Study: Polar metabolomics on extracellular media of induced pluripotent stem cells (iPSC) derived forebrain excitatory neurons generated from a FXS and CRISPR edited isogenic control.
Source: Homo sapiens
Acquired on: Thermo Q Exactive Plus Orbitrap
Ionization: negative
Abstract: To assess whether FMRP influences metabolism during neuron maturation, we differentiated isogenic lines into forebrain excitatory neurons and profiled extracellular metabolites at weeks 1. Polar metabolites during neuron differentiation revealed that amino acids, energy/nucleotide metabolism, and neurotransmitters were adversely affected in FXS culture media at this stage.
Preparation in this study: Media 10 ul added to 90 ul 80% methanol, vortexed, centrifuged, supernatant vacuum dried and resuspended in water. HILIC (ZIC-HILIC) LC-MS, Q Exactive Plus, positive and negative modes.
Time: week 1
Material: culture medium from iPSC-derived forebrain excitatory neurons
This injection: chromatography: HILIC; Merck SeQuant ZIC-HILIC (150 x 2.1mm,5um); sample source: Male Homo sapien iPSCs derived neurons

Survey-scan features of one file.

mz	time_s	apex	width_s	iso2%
82.028	113	1.1e6	37	-
265.148	114	8.3e6	8	4
311.169	114	5.5e5	11	5
297.153	114	9.7e5	10	1
374.245	120	4.7e5	9	-
248.080	120	4.5e5	10	-
227.201	120	4.2e5	13	-
106.040	121	1.5e7	6	-
136.051	121	1.1e6	24	-
123.055	121	1.0e6	34	-
236.096	121	7.7e5	6	6
117.020	121	3.3e5	14	-
199.170	123	1.1e6	11	-
468.129	127	5.1e8	10	3
937.267	127	2.1e7	10	13
106.040	127	1.8e7	14	-
134.046	127	3.2e6	11	-
157.122	127	1.8e6	6	-
117.033	127	1.1e6	10	-
174.980	127	1.0e6	7	-
104.143	127	9.5e5	8	-
499.110	127	7.7e5	4	-
500.118	127	7.7e5	3	-
233.561	127	7.2e5	8	-
467.812	127	5.0e5	6	-
171.138	127	4.4e5	11	-
104.254	127	3.5e5	8	-
552.113	127	3.1e5	16	-
468.455	127	6.9e5	8	-
467.795	127	3.9e5	8	-
420.068	127	3.9e5	17	-
78.958	128	8.5e5	10	-
87.041	128	3.8e5	7	-
87.042	128	3.8e5	10	-
468.183	129	6.3e5	10	-
468.446	130	3.8e5	7	-
143.107	131	4.3e6	4	-
83.024	131	3.5e6	10	-
144.110	137	1.2e6	9	-
568.055	137	3.9e5	24	12
83.024	138	2.6e6	10	-
109.039	138	2.3e6	10	-
204.089	138	2.0e6	64	-
234.113	138	8.5e5	7	-
87.044	140	1.6e6	6	-
242.176	141	1.1e6	6	-
129.091	143	1.9e6	9	-
107.043	143	5.7e5	6	-
307.134	144	3.7e6	7	4
109.039	144	2.1e6	6	-
120.056	144	9.1e5	9	-
129.055	144	9.0e5	4	-
867.225	144	7.4e5	7	-
398.087	146	2.4e7	6	2
797.183	146	3.9e5	7	-
207.012	146	3.3e5	9	-
285.126	148	8.9e5	5	-
130.058	150	1.9e6	7	-
115.075	150	1.8e6	7	-
213.963	150	6.1e5	10	-
218.082	150	4.8e5	6	-
120.056	151	1.2e6	12	-
105.045	151	1.0e6	10	-
81.044	151	7.1e5	22	-
82.040	151	6.1e5	13	-
486.140	151	5.8e5	6	4
116.906	154	8.9e6	13	-
118.903	154	8.8e6	13	35
166.053	154	1.0e6	73	-
164.890	154	9.0e5	13	-
80.964	154	4.9e5	60	-
122.897	154	3.4e5	13	-
160.896	156	2.6e6	11	107
135.044	156	1.7e6	22	-
420.069	159	3.6e5	55	-
398.087	160	2.6e7	46	2
106.040	161	1.4e7	29	-
132.056	161	3.4e6	24	-
145.051	161	3.1e6	94	-
109.039	161	2.9e6	23	-
83.024	161	2.8e6	42	-
148.051	161	1.4e6	127	-
134.035	161	1.3e6	94	-
133.051	161	1.2e6	123	-
797.183	161	1.2e6	42	-
92.024	161	1.2e6	35	-
105.045	161	1.1e6	36	-
136.051	161	1.1e6	79	-
90.008	161	9.6e5	118	-
150.066	161	9.2e5	127	-
82.040	161	8.4e5	9	-
123.055	161	8.2e5	81	-
124.050	161	7.7e5	92	-
81.044	161	7.6e5	53	-
93.008	161	6.3e5	156	-
108.019	161	5.8e5	50	-
180.033	161	4.5e5	22	-
161.046	161	4.2e5	79	-
117.020	161	3.3e5	29	-
498.013	162	4.6e5	46	-
82.028	163	1.1e6	10	-
130.040	174	1.5e6	37	-
115.039	176	2.0e6	20	-
82.028	179	1.2e6	65	-
82.040	179	6.4e5	30	-
106.040	180	1.5e7	6	-
132.056	180	3.9e6	167	-
118.040	180	1.6e6	53	-
120.056	180	1.5e6	24	-
121.051	180	1.5e6	92	-
222.099	183	8.0e5	16	-
194.104	183	6.0e5	17	-
101.060	187	4.8e5	43	-
120.056	189	1.3e6	10	-
121.028	192	3.7e5	65	-
82.945	193	5.8e6	6	-
135.011	193	1.0e6	17	-
353.049	194	7.1e6	16	-
84.942	194	4.3e6	6	-
130.929	194	2.1e6	6	-
105.045	194	8.5e5	4	-
106.040	197	1.2e7	17	-
82.945	197	8.0e6	6	-
354.052	197	1.4e6	16	-
121.040	197	6.3e5	13	-
126.935	199	2.2e7	13	68
130.929	199	2.6e6	9	-
86.939	199	9.7e5	13	-
82.945	202	7.7e6	9	-
82.040	202	7.0e5	13	-
188.092	203	4.5e5	29	-
339.113	206	3.3e5	20	-
130.040	215	1.4e6	35	-
166.053	215	1.2e6	14	-
81.044	215	7.4e5	6	-
106.040	216	1.6e7	17	-
83.024	216	3.3e6	39	-
87.044	216	3.1e6	9	-
109.039	216	3.1e6	124	-
118.040	216	1.5e6	36	-
120.056	216	1.4e6	91	-
92.024	216	1.2e6	105	-
105.045	216	1.2e6	64	-
82.040	216	8.4e5	16	-
107.024	216	8.2e5	122	-
94.979	216	7.2e5	93	-
106.040	220	1.1e7	6	-
87.044	223	4.3e6	9	-
468.129	224	3.9e5	3	-
137.035	225	6.3e6	19	-
93.045	225	2.3e6	19	-
133.991	226	3.5e5	14	-
87.044	229	3.7e6	14	-
80.964	229	4.6e5	130	-
128.932	229	4.4e5	75	-
168.066	230	2.4e6	17	-
150.055	232	6.5e5	16	-
85.028	232	3.3e5	42	-
468.129	232	4.2e5	3	-
106.040	233	1.0e7	6	-
174.076	238	9.5e5	23	-
82.040	239	5.8e5	33	-
82.028	241	8.6e5	28	-
93.033	243	5.6e5	163	-
166.053	246	1.2e6	40	-
134.046	252	8.9e5	39	-
94.979	254	8.0e5	25	-
92.974	262	5.1e6	12	37
220.101	262	2.0e6	20	4
87.007	262	1.3e6	19	-
468.129	264	2.5e6	5	-
398.087	264	1.6e6	6	-
166.053	265	1.1e6	9	-
106.040	267	1.1e7	36	-
83.024	267	2.5e6	62	-
91.029	267	1.8e6	43	-
82.028	267	1.1e6	35	-
123.055	267	7.4e5	72	-
82.040	267	6.9e5	32	-
81.044	267	6.5e5	118	-
110.975	268	1.1e6	13	-
126.935	268	4.5e5	176	-
92.974	270	5.0e6	10	-
117.020	270	3.1e5	28	-
114.055	271	9.9e5	43	-
106.040	274	1.5e7	7	-
107.035	274	7.9e6	12	-
121.051	274	1.6e6	112	-
130.040	274	1.4e6	75	-
218.103	275	2.1e6	27	-
94.979	275	8.6e5	16	-
166.053	277	1.1e6	12	-
94.979	286	9.0e5	11	-
82.953	286	8.7e5	14	-
468.129	287	4.2e5	5	-
106.040	290	1.1e7	19	-
164.071	291	4.8e7	6	-
134.046	296	8.4e5	20	-
243.062	296	5.4e5	13	-
164.071	297	9.1e7	6	-
